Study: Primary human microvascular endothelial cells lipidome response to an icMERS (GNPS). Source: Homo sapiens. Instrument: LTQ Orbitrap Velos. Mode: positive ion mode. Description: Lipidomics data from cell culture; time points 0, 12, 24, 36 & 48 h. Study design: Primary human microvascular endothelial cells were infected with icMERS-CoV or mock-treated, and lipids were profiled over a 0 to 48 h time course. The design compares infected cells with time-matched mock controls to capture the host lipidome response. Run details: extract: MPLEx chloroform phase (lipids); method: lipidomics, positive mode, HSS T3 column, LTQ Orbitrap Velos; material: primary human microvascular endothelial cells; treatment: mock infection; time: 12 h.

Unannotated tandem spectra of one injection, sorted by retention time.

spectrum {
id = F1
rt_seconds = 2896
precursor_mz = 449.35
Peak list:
85.0836	36
99.1065	23
100.0887	11
141.1254	90
142.1310	66
143.1492	17
149.0680	10
150.1001	6
289.2252	42
290.1667	94
291.1286	100
307.3272	8
308.1707	22
309.1992	24
391.3818	15
413.4009	5
430.6589	7
431.4236	52
}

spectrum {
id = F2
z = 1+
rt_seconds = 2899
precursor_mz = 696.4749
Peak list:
640.3856	16
648.4221	25
679.3983	100
}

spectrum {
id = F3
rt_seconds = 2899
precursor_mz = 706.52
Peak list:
184.0725	100
185.0760	25
186.0768	12
}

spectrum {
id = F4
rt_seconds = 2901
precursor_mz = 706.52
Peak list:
184.0074	100
185.0220	29
186.0101	12
}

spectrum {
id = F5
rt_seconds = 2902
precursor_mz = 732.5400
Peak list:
184.0081	100
185.0067	28
186.0374	10
227.1911	9
255.2091	10
714.5535	4
715.5277	14
}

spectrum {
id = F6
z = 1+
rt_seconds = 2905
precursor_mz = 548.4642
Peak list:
205.2564	4
225.2853	5
227.2440	9
237.2981	4
265.2888	5
300.3124	11
377.3156	8
457.5251	14
473.5642	4
492.4850	6
493.2991	62
502.5079	4
512.6108	5
530.5256	100
531.4889	42
532.4740	4
}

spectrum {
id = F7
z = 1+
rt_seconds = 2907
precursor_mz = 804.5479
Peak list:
184.0331	100
619.6301	10
745.3008	11
786.6263	13
}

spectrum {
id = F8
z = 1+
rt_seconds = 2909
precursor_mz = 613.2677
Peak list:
239.2491	32
340.0775	19
596.1649	100
}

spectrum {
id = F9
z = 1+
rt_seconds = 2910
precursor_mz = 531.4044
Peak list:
111.0907	10
167.1582	5
273.2142	44
291.2223	31
345.2263	100
513.3752	60
}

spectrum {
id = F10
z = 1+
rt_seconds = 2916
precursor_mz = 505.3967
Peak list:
267.1806	4
447.4890	8
448.4810	10
449.4095	28
459.5553	12
487.5580	100
488.5055	21
497.2720	10
}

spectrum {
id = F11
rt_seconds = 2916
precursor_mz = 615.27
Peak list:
239.2177	24
240.2630	7
241.2798	5
339.9979	5
341.2194	5
341.9695	14
596.8103	10
598.1158	100
607.0903	6
}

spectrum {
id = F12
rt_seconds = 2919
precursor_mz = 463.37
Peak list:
99.0882	35
100.0974	12
141.1669	43
142.1615	36
155.1686	36
156.1582	33
289.1493	20
290.1482	52
291.2216	46
304.2053	25
305.1568	46
308.2217	20
309.2623	22
322.2323	11
323.2093	13
351.2747	27
445.4268	100
446.3396	18
}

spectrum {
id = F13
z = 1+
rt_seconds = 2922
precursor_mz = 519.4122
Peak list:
459.4933	6
461.5013	9
463.4424	13
473.6502	4
501.5173	100
502.4825	10
}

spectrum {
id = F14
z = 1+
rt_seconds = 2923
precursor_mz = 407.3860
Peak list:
95.0848	59
97.1005	34
109.1005	91
111.1162	32
113.0590	100
123.0799	32
123.1162	90
127.0749	30
137.0955	38
137.1319	76
141.0905	30
151.1111	29
151.1474	72
155.1061	43
165.1629	37
179.1423	26
389.3765	35
407.3813	62
}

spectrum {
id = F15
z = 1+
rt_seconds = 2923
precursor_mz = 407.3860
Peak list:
151.1410	10
169.1556	10
183.1721	11
197.1733	15
211.1655	15
225.1722	20
239.1981	22
253.2141	21
267.2495	32
281.2322	29
295.2313	26
309.2589	22
323.2536	33
333.3390	10
337.3079	20
351.3330	17
361.3762	19
389.4048	100
}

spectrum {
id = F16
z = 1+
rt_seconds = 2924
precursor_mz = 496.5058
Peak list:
440.2924	13
441.2740	4
451.5316	4
478.5803	33
479.4741	100
496.5002	66
}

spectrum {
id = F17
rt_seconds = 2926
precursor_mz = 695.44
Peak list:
419.1807	10
475.2597	12
583.3086	11
621.3889	6
639.3644	100
647.4261	64
677.4874	7
}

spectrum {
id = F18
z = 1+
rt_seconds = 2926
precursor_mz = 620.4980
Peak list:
104.1062	100
124.9991	5
184.0724	26
620.4981	52
}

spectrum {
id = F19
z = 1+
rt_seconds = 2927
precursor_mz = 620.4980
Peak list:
184.0239	17
336.3651	8
419.7306	13
522.6512	7
543.4844	13
560.6082	13
561.6096	7
562.6077	16
563.5397	20
564.3864	100
565.4576	27
574.6531	8
575.6444	13
585.6412	10
601.7547	10
602.6530	100
603.4813	42
612.0993	9
}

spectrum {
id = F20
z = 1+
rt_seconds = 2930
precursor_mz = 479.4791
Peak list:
109.0770	50
111.1094	38
123.0831	46
125.1168	43
137.0983	30
139.1708	25
151.1399	68
153.1166	21
165.1853	32
191.1818	16
193.1868	61
207.1286	12
233.2284	14
423.2527	13
443.5071	53
447.5276	11
461.4441	100
462.4832	20
}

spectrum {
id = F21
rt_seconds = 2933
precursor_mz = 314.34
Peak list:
283.3510	48
296.3707	100
297.3376	19
}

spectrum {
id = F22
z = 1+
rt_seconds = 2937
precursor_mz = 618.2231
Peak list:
309.2855	12
341.3038	10
447.1713	6
506.4057	7
558.5039	21
559.4958	9
560.5654	22
561.5758	11
562.3677	6
572.8425	6
573.5497	10
574.5892	6
581.6979	6
582.5540	10
583.4807	6
599.5438	86
600.5347	100
601.3823	19
}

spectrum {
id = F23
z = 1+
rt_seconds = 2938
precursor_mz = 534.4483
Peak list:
228.1872	5
266.2463	4
308.3584	8
321.2233	5
348.9588	4
363.2147	4
407.4804	5
423.2823	5
447.4157	9
477.5679	6
478.3433	7
479.3565	51
488.7918	5
498.7364	9
502.4456	10
516.4221	100
517.3060	44
525.9695	5
}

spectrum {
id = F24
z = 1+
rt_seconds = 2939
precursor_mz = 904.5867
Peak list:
323.3029	13
593.1086	20
611.4821	18
644.7789	13
647.5989	15
651.5482	11
719.6655	18
793.6904	15
803.6786	14
814.6616	25
823.9397	11
828.8446	18
852.0086	17
870.2551	13
874.4971	40
877.3970	14
886.9288	62
887.8176	100
}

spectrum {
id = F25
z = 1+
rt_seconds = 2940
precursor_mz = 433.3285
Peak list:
85.1005	48
99.1015	18
127.0896	78
141.1078	86
149.0460	27
275.0714	98
288.1623	4
289.1273	100
293.1822	31
307.1585	31
373.3092	4
375.2775	4
377.2754	5
414.6950	4
415.4091	36
416.4041	7
}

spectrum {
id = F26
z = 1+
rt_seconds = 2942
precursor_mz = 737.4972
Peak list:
184.1072	14
199.2413	15
227.1783	10
281.3359	11
284.2600	11
309.2772	9
311.3243	9
482.4230	14
483.4763	24
551.6844	9
552.5999	55
595.5353	11
596.4865	100
625.6271	8
661.5815	12
678.5923	28
679.5459	12
719.7048	19
}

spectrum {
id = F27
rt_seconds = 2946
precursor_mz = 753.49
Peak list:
146.9811	67
184.0725	100
185.0762	11
547.4698	10
548.4730	27
569.4514	37
570.4546	85
693.4401	22
694.4467	46
}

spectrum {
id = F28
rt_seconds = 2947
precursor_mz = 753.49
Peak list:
184.1076	8
569.4988	11
570.4857	18
612.6364	5
693.5353	38
694.5045	100
735.7280	7
}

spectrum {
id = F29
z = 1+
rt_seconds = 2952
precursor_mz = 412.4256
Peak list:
301.2238	8
338.4066	9
342.4257	4
356.4414	10
394.4417	100
395.4448	29
}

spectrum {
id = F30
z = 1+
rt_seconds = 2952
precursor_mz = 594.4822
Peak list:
104.1063	100
184.0726	20
594.4830	66
}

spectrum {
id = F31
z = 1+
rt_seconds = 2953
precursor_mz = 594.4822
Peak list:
183.9397	11
480.5709	5
517.4685	7
531.5466	12
534.7362	8
535.5823	8
536.4807	8
537.2848	19
538.3522	100
548.5651	4
549.5460	47
550.5472	4
558.4553	6
559.4996	13
576.5536	64
577.6007	56
585.5181	21
586.2706	7
}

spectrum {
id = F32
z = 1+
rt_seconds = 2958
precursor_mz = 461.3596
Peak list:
83.1059	9
99.1375	39
113.1461	7
141.1076	78
149.0051	10
155.1376	64
289.1084	100
303.2045	79
307.1997	34
321.2298	24
}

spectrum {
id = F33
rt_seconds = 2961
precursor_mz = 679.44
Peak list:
184.0724	9
340.3558	81
439.2006	9
455.1965	4
493.2483	8
495.2633	26
511.2584	71
549.3100	51
551.3260	20
567.3209	93
605.3723	100
607.3904	5
623.3832	45
661.4351	69
679.4449	10
}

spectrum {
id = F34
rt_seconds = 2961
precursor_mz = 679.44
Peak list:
340.3723	27
567.3502	15
607.4023	7
623.4178	100
661.4946	63
}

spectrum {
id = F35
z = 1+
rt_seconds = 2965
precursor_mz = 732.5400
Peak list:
184.0469	100
185.0296	28
186.0473	10
715.5325	5
}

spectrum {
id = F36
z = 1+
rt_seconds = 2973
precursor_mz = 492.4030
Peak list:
437.2140	17
447.3279	100
474.5024	11
}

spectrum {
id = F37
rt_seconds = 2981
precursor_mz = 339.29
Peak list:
83.1030	9
95.1230	18
97.1078	13
107.1295	6
121.1509	18
123.1497	11
125.1146	9
149.1368	17
151.1317	11
165.2052	9
177.2245	12
247.2718	51
255.3038	5
265.2445	100
283.1936	7
304.3662	13
321.3998	31
322.3674	21
}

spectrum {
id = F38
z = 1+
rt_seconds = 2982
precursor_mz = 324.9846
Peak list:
109.0560	5
137.1264	6
190.9684	5
193.1186	7
213.0660	6
225.2192	6
227.1171	6
253.0490	7
255.3134	8
267.2313	24
269.2040	5
279.1598	12
280.1339	14
281.0740	6
289.3005	29
293.2365	9
307.1730	100
308.1451	8
}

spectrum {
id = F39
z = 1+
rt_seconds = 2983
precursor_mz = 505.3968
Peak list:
109.0991	50
115.9260	40
137.1581	35
187.8001	32
194.1522	44
202.8170	32
392.2052	56
393.2090	100
398.2858	34
413.2667	32
449.2733	93
}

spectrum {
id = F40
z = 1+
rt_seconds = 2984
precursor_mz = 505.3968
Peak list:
277.3097	5
319.2916	4
337.4072	5
393.3432	6
448.3513	18
449.3201	63
469.5382	5
487.5310	100
488.4815	15
497.2592	6
}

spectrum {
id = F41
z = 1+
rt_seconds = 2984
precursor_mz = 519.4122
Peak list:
235.1982	4
337.2835	5
432.4508	7
443.5286	4
461.4362	6
463.2516	12
473.3461	11
483.4818	14
501.4541	100
502.5173	10
}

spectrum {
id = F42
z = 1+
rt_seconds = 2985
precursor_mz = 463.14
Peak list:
95.0777	10
132.0762	9
149.0227	15
149.0448	15
150.0255	16
152.8982	10
341.0177	33
342.0154	100
351.3213	21
359.0237	15
360.0269	70
366.0812	11
430.0876	26
437.0083	10
439.1015	10
452.1378	10
}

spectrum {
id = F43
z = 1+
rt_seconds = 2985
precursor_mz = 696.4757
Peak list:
221.1525	32
222.1570	17
309.2777	11
363.1699	48
364.1736	42
419.2329	21
420.2353	24
472.1931	14
510.2464	9
527.2523	35
528.2566	86
536.2982	26
537.3057	10
583.3164	21
584.3188	100
592.3599	29
640.3822	56
648.4198	20
}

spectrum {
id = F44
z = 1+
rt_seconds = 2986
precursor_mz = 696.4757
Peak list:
476.2990	4
584.3632	6
639.4456	8
640.4207	54
648.4764	24
679.4504	100
}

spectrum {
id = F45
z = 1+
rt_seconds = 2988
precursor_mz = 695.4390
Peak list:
419.2982	7
475.2502	10
583.3589	13
639.4314	100
647.4811	42
677.4807	4
}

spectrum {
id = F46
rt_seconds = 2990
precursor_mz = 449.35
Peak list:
86.1025	11
99.0741	23
123.1329	9
141.1077	74
142.1230	46
143.1808	13
149.1348	10
289.0642	33
290.1417	67
291.1356	70
307.1980	8
308.1873	23
309.1677	30
391.4216	20
407.4878	7
413.4721	15
431.4100	100
433.0110	81
}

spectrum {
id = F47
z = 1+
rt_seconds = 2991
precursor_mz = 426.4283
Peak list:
109.1002	4
114.0904	12
155.1169	5
308.3301	9
324.3594	8
326.3780	5
340.3553	6
366.3764	8
378.4078	13
384.3815	81
396.4176	100
408.4182	11
}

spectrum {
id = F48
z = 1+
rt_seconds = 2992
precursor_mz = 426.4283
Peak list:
146.1360	4
366.4204	37
370.4239	4
380.4389	7
384.4118	35
391.4671	7
396.4633	40
408.4335	42
409.3856	100
}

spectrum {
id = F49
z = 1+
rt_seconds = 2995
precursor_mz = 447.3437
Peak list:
85.1040	24
99.1078	17
141.0972	76
148.9823	8
289.0941	100
307.1586	31
431.0647	25
}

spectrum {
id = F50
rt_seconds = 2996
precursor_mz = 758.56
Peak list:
184.0791	100
185.0772	26
186.1516	11
}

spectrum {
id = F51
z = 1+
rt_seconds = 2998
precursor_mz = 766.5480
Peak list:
184.0563	9
373.3633	5
375.2415	9
392.2552	4
579.5660	6
580.5729	7
581.5592	22
625.5374	100
647.4689	6
679.4037	68
707.4205	13
708.6526	4
748.4619	34
749.4776	39
}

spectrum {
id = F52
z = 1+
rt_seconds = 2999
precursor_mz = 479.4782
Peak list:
109.0699	43
111.0630	35
123.0851	43
125.0622	39
137.0698	29
139.0913	18
151.0761	64
153.1603	15
165.1344	30
179.1616	27
191.1850	17
193.1437	51
207.1423	15
423.3042	62
435.5116	15
443.4268	46
461.4752	100
462.4312	45
}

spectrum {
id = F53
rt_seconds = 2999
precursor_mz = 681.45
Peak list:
440.2041	7
441.2081	6
493.2481	5
494.2509	23
495.2553	29
496.2670	10
497.2690	15
512.2614	15
513.2644	20
549.3095	7
550.3138	42
551.3165	100
553.3328	6
568.3243	5
569.3284	11
606.3761	16
607.3790	78
663.4418	25
}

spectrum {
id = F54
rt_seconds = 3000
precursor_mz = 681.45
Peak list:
569.3631	7
607.4488	6
609.4323	7
624.5872	20
625.4545	78
663.5062	100
}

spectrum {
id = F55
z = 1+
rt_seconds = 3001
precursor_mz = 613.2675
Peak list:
239.1644	41
340.0655	19
452.3752	5
482.4504	12
483.5149	5
555.4915	5
557.4227	11
566.5307	7
581.6843	5
594.5745	69
595.5617	85
596.2689	100
}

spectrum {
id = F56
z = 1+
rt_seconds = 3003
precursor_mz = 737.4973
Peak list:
262.0748	12
346.3248	12
352.3539	22
355.2896	13
482.2734	16
552.5991	54
596.4252	17
647.3921	19
650.5688	18
651.3942	16
677.5326	13
678.5051	100
679.4691	93
690.4319	14
718.6117	15
719.6923	28
720.7332	27
726.2341	22
}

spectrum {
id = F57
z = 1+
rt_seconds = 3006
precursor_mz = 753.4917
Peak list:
146.9809	30
184.0724	100
185.0756	11
547.4631	4
548.4723	10
569.4516	7
570.4529	21
649.4239	22
}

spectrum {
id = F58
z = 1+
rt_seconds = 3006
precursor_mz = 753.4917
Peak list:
184.0907	19
185.1490	4
569.5338	10
570.5046	14
612.6979	5
649.5607	9
680.6239	5
693.5150	60
694.5306	100
695.4854	11
706.6498	7
707.6150	46
735.9186	14
}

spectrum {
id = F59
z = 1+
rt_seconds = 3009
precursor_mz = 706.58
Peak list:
184.0576	100
185.0332	31
186.0449	21
687.8389	5
688.7134	11
}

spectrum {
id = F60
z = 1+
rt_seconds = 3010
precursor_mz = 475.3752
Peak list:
83.0441	13
85.0951	36
113.0588	18
141.0739	52
149.0816	13
155.1003	39
169.1286	19
289.0972	51
303.1030	58
307.1463	59
317.2004	26
321.1900	46
335.2159	40
363.2311	9
417.4330	9
419.2301	100
456.5017	8
457.4317	48
}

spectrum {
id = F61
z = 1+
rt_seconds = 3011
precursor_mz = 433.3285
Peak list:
99.1107	22
123.0991	6
127.1415	80
141.1188	85
149.0255	31
275.1205	100
289.1786	99
293.2607	37
307.2119	37
343.0807	12
344.0796	7
345.0830	36
363.1525	7
375.3741	8
377.3875	12
414.8104	5
415.4628	48
416.3939	6
}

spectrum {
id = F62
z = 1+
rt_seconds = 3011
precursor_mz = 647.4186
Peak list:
479.2322	3
535.2946	15
591.3568	26
647.4190	100
}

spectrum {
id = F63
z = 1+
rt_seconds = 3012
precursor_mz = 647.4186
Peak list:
479.3061	5
535.3379	12
591.4399	100
}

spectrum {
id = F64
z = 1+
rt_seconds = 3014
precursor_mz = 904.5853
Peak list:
307.2542	24
310.3146	16
385.3338	12
399.1987	24
580.8820	20
609.2706	15
630.0156	12
638.1943	12
721.5876	12
774.0446	15
830.6244	12
845.4483	24
846.7292	13
859.3108	15
869.6895	13
874.3344	14
886.8309	100
887.6508	76
}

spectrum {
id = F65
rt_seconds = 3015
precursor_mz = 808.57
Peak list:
184.0149	100
185.0548	22
186.0714	5
537.3349	5
621.4933	8
623.5965	6
649.4970	13
650.4897	10
666.4944	5
678.5094	4
726.5718	4
762.5863	6
}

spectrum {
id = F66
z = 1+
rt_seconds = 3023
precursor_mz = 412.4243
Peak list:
301.2652	18
352.4100	4
370.2962	6
394.4431	100
395.3614	21
}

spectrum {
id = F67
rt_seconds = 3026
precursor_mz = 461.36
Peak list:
99.1155	41
113.1496	8
141.1663	73
149.0739	13
155.1569	81
195.1065	7
287.7780	4
289.1269	100
303.1628	93
307.1877	35
321.1707	32
443.4950	7
445.2698	10
}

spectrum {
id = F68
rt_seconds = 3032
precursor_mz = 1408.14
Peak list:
703.6885	86
704.6384	100
705.6169	31
718.6263	4
886.7428	53
887.7365	77
888.6984	27
}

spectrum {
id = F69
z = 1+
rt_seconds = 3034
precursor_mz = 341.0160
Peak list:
324.9850	18
326.9633	1
341.0162	100
}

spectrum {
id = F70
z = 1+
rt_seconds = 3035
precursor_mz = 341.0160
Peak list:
109.1503	6
111.1118	5
123.1668	6
281.3099	5
285.3309	14
323.2576	27
324.9698	100
325.9893	49
327.0485	7
}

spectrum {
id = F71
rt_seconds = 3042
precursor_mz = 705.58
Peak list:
184.0725	100
185.0760	27
186.0768	11
}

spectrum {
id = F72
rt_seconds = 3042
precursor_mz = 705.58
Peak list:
184.0504	100
185.0486	30
186.1126	13
687.5955	15
}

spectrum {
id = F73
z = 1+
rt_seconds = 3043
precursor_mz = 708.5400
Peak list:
184.0726	100
185.0760	25
186.0768	11
}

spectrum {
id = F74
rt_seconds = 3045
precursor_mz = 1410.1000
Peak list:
703.6485	64
704.6660	37
705.8197	9
706.6439	80
707.5930	38
720.6131	9
721.7277	5
887.8217	5
888.9943	12
889.7469	100
890.6688	54
}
